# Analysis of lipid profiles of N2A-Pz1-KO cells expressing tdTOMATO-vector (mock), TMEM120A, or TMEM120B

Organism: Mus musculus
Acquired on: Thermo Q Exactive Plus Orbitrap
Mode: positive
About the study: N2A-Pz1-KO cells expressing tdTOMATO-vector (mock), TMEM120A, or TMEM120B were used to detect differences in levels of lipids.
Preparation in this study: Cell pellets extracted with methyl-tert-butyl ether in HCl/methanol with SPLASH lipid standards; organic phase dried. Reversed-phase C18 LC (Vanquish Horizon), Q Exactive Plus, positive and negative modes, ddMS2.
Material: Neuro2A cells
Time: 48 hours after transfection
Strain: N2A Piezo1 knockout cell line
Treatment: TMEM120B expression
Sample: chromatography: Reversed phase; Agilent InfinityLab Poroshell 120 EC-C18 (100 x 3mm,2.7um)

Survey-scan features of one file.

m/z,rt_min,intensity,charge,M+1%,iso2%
341.093,8.37,1.1e5,-,-,-
364.341,8.37,9.9e4,-,-,-
358.367,8.38,6.8e5,1,28,-
313.234,8.39,6.7e5,1,18,-
337.273,8.39,1.3e5,-,-,-
302.268,8.40,6.9e5,1,19,-
726.352,8.40,2.0e5,1,30,-
440.357,8.40,4.0e5,-,-,-
416.336,8.40,3.7e5,-,-,-
353.308,8.40,2.3e5,-,-,-
309.282,8.41,5.0e5,-,-,-
326.377,8.41,4.2e5,1,26,-
354.276,8.41,2.2e5,-,-,-
368.291,8.41,2.1e5,-,-,-
492.307,8.41,1.9e5,-,-,-
315.195,8.41,1.6e5,-,-,-
458.321,8.41,1.0e5,-,-,-
487.358,8.42,7.2e5,-,-,-
363.213,8.42,2.7e5,-,-,-
526.277,8.42,2.4e5,-,-,-
665.266,8.42,1.0e5,-,-,-
465.350,8.42,1.0e5,-,-,-
898.608,8.42,9.2e4,-,-,-
460.326,8.42,8.4e4,-,-,-
476.357,8.42,8.4e4,-,-,-
759.391,8.42,8.2e4,-,-,-
638.329,8.43,5.7e5,1,34,9
474.280,8.43,3.7e5,1,31,-
300.289,8.43,3.4e5,-,-,-
544.358,8.43,1.5e5,-,-,-
417.339,8.43,1.3e5,-,-,-
673.448,8.43,1.2e5,-,-,-
558.374,8.43,9.6e4,-,-,-
421.231,8.44,2.8e5,1,20,-
532.383,8.44,1.4e5,-,-,-
644.287,8.44,1.3e5,-,-,-
441.361,8.44,1.3e5,-,-,-
466.209,8.44,9.5e4,-,-,-
366.284,8.44,8.1e4,-,-,-
738.462,8.45,5.9e5,-,-,-
472.339,8.45,2.5e5,1,24,-
364.228,8.45,2.3e5,-,-,-
597.302,8.45,2.2e5,-,-,-
421.298,8.45,1.6e5,-,-,-
444.307,8.45,1.2e5,-,-,-
579.292,8.46,1.8e5,-,-,-
781.445,8.46,1.2e5,1,64,-
630.191,8.46,9.7e4,-,-,-
592.263,8.46,9.6e4,-,-,-
393.308,8.46,9.4e4,-,-,-
453.260,8.46,9.1e4,-,-,-
385.209,8.46,5.0e5,-,-,-
629.422,8.46,2.6e5,-,-,-
419.274,8.46,2.3e5,1,31,-
302.144,8.46,1.9e5,-,-,-
854.581,8.46,1.3e5,-,-,-
471.271,8.46,1.3e5,-,-,-
400.247,8.46,1.1e5,-,-,-
328.247,8.46,1.0e5,-,-,-
313.143,8.47,5.5e5,1,26,-
546.282,8.47,4.5e5,1,38,-
571.285,8.47,2.8e5,-,-,-
374.305,8.47,1.6e5,-,-,-
305.159,8.47,1.6e5,-,-,-
523.285,8.47,1.2e5,-,-,-
475.161,8.47,1.0e5,-,-,-
401.286,8.47,9.0e4,-,-,-
480.307,8.47,8.3e4,-,-,-
446.310,8.47,8.3e4,-,-,-
420.294,8.48,5.9e5,-,-,-
465.206,8.48,3.6e5,-,-,-
643.284,8.48,3.3e5,-,-,-
739.465,8.48,3.2e5,1,25,-
335.124,8.48,1.2e5,-,-,-
662.358,8.48,1.1e5,-,-,-
374.343,8.48,1.0e5,-,-,-
358.201,8.48,8.5e4,-,-,-
392.263,8.49,7.3e5,-,-,-
396.331,8.49,7.0e5,1,32,63
371.326,8.49,3.0e5,1,21,-
405.185,8.49,2.1e5,-,-,-
623.308,8.49,1.1e5,-,-,-
386.211,8.49,1.0e5,-,-,-
745.423,8.50,6.8e5,1,23,-
380.278,8.50,5.9e5,1,25,-
522.282,8.50,4.6e5,-,-,-
301.292,8.50,1.5e5,-,-,-
576.409,8.50,1.4e5,-,-,-
400.180,8.51,2.1e5,-,-,-
810.555,8.51,1.6e5,1,67,-
630.425,8.51,1.1e5,-,-,-
549.415,8.51,8.0e4,-,-,-
352.247,8.52,1.3e5,-,-,-
551.280,8.52,8.4e4,-,-,-
322.273,8.52,8.4e4,-,-,-
574.276,8.52,8.2e4,-,-,-
364.228,8.53,2.5e5,-,-,-
661.354,8.53,2.5e5,-,-,-
393.267,8.53,1.8e5,-,-,-
474.308,8.53,1.1e5,-,-,-
518.335,8.53,9.5e4,-,-,-
450.260,8.54,2.0e5,1,28,-
360.289,8.54,1.7e5,1,33,-
408.285,8.54,1.6e5,-,-,-
349.180,8.54,1.5e5,1,23,-
766.529,8.55,2.3e5,-,-,-
332.315,8.55,1.8e5,-,-,-
324.216,8.56,3.1e5,1,22,-
389.111,8.56,1.4e5,-,-,-
344.225,8.57,3.0e5,-,-,-
488.358,8.57,1.2e5,1,37,-
600.467,8.57,1.1e5,-,-,-
371.162,8.58,1.3e5,-,-,-
550.276,8.59,2.6e5,-,-,-
336.274,8.59,1.3e5,-,-,-
386.326,8.59,9.3e4,-,-,-
343.190,8.60,1.1e5,-,-,-
430.283,8.60,9.7e4,-,-,-
419.315,8.60,8.2e4,-,-,-
556.441,8.61,2.0e5,1,35,-
767.533,8.61,1.1e5,-,-,-
310.234,8.62,1.0e5,-,-,-
647.318,8.62,8.0e4,-,-,-
722.503,8.63,3.3e5,1,52,12
302.305,8.63,1.1e5,-,-,-
598.307,8.63,9.7e4,-,-,-
306.242,8.65,1.3e5,-,-,-
320.227,8.65,1.2e5,-,-,-
322.273,8.65,1.6e5,-,-,-
426.261,8.66,6.8e5,1,22,-
595.284,8.66,9.5e4,-,-,-
573.302,8.67,5.3e5,1,22,-
442.352,8.67,3.7e5,-,-,-
444.331,8.67,1.3e5,-,-,-
319.224,8.68,5.5e5,-,-,-
555.292,8.68,3.8e5,1,27,7
679.481,8.69,1.8e5,-,-,-
572.297,8.70,6.1e5,-,-,-
542.323,8.70,3.9e5,-,-,-
305.247,8.70,1.6e5,-,-,-
570.339,8.71,6.2e5,-,-,-
305.268,8.71,1.6e5,-,-,-
361.183,8.71,1.1e5,-,-,-
576.292,8.71,9.1e4,-,-,-
363.288,8.72,2.6e5,1,27,-
623.318,8.72,5.5e5,1,37,9
678.477,8.72,4.3e5,-,-,-
512.415,8.72,3.0e5,1,26,-
820.597,8.72,1.1e5,1,41,-
498.282,8.73,4.5e5,-,-,-
311.257,8.73,3.7e5,1,24,-
640.345,8.73,2.3e5,1,28,-
571.343,8.73,1.6e5,-,-,-
645.300,8.73,1.5e5,1,32,-
322.294,8.74,2.4e5,1,20,-
443.355,8.74,1.2e5,-,-,-
518.323,8.75,2.4e5,1,31,52
372.346,8.76,6.4e5,1,25,-
402.357,8.76,5.4e5,1,28,-
634.451,8.77,5.7e5,1,40,-
688.519,8.77,3.7e5,-,-,-
356.279,8.77,1.6e5,-,-,-
552.292,8.77,1.3e5,-,-,-
592.321,8.77,9.2e4,-,-,-
777.575,8.77,8.1e4,-,-,-
655.315,8.78,7.2e5,1,38,-
548.297,8.78,4.4e5,1,31,-
468.389,8.78,3.2e5,-,-,-
672.341,8.78,2.2e5,1,36,-
499.285,8.78,1.3e5,-,-,-
400.305,8.78,8.6e4,-,-,-
522.258,8.78,4.2e5,1,27,-
356.352,8.78,3.6e5,-,-,-
732.545,8.79,2.4e5,-,-,-
467.276,8.79,1.7e5,-,-,-
776.571,8.79,1.6e5,-,-,-
414.357,8.80,9.2e4,-,-,-
356.246,8.80,8.4e4,-,-,-
485.287,8.81,3.1e5,1,24,-
350.289,8.81,9.5e4,-,-,-
733.548,8.82,1.0e5,-,-,-
360.362,8.83,2.4e5,-,-,-
532.279,8.83,1.2e5,-,-,-
469.392,8.83,9.0e4,-,-,-
650.137,8.83,8.3e4,-,-,-
590.425,8.84,7.6e5,-,-,-
616.345,8.84,2.9e5,-,-,-
582.311,8.85,7.3e5,-,-,-
317.208,8.85,3.3e5,-,-,-
361.365,8.85,1.0e5,-,-,-
382.331,8.85,9.5e4,-,-,-
577.383,8.85,9.2e4,-,-,-
357.355,8.85,8.8e4,-,-,-
342.336,8.85,8.5e4,-,-,-
375.237,8.85,7.9e4,-,-,-
591.429,8.86,2.4e5,-,-,-
312.253,8.87,7.6e5,1,21,-
605.307,8.87,3.8e5,1,31,-
689.523,8.87,1.5e5,1,24,-
340.284,8.88,1.5e5,-,-,-
